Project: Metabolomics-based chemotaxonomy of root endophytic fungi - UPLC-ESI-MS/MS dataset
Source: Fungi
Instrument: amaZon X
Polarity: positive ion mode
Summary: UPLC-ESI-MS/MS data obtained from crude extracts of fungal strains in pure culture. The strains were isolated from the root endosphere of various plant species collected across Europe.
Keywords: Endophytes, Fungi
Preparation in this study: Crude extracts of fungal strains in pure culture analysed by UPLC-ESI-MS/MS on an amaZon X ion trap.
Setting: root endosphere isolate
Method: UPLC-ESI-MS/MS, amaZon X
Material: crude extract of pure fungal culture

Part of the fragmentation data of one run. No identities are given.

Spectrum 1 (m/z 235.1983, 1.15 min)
159.114/0.273  163.207/0.196  173.108/0.413  189.090/1.000  191.053/0.637  193.122/0.390  203.077/0.191  206.974/0.236  215.089/0.180  217.065/0.875

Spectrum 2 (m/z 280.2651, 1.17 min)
180.055/1.000  182.089/0.131  195.084/0.140  208.045/0.180  219.019/0.376  220.059/0.122  234.991/0.120  248.076/0.141  260.997/0.169  262.056/0.381

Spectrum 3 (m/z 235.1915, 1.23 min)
173.095/0.412  175.076/0.274  185.109/0.197  189.031/0.912  189.933/0.183  191.075/0.781  191.972/0.181  193.131/0.273  207.036/0.289  217.037/1.000

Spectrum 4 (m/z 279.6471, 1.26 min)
149.077/0.221  180.025/0.885  208.051/0.489  218.995/1.000  219.977/0.277  243.244/0.242  260.128/0.354  261.193/0.399  262.096/0.509  262.989/0.223

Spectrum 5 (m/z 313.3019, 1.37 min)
109.120/0.634  191.961/0.662  194.045/0.567  211.142/0.642  227.092/0.706  239.083/0.607  257.289/1.000  293.161/0.803  294.881/0.593  310.063/0.674

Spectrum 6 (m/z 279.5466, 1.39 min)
149.138/0.254  173.086/0.230  177.039/0.356  180.066/1.000  208.050/0.225  209.124/0.260  219.011/0.729  220.004/0.252  260.111/0.321  261.044/0.491

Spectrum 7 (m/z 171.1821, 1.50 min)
107.097/0.833  109.093/0.618  110.959/0.482  123.116/0.828  151.027/0.488  160.022/1.000

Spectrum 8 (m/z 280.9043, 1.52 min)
147.084/0.545  151.117/0.079  153.054/0.114  180.067/1.000  182.035/0.082  208.030/0.099  219.091/0.197  220.040/0.159  261.144/0.129  271.132/0.084

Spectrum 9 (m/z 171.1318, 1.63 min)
150.989/0.727  151.199/1.000  168.880/0.383

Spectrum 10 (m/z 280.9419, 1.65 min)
147.103/1.000  149.050/0.083  180.045/0.673  208.072/0.105  219.059/0.124  220.037/0.099  249.182/0.093  252.149/0.089  262.036/0.160  263.136/0.090

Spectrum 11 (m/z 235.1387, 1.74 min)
131.125/0.288  159.067/0.589  173.102/0.300  189.081/0.982  191.064/0.622  193.073/0.601  203.100/0.199  206.947/0.273  217.059/1.000  218.918/0.232

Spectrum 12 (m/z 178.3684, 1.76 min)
122.147/0.055  150.114/0.063  158.123/0.126  158.932/1.000  159.949/0.123  161.047/0.050  175.976/0.078
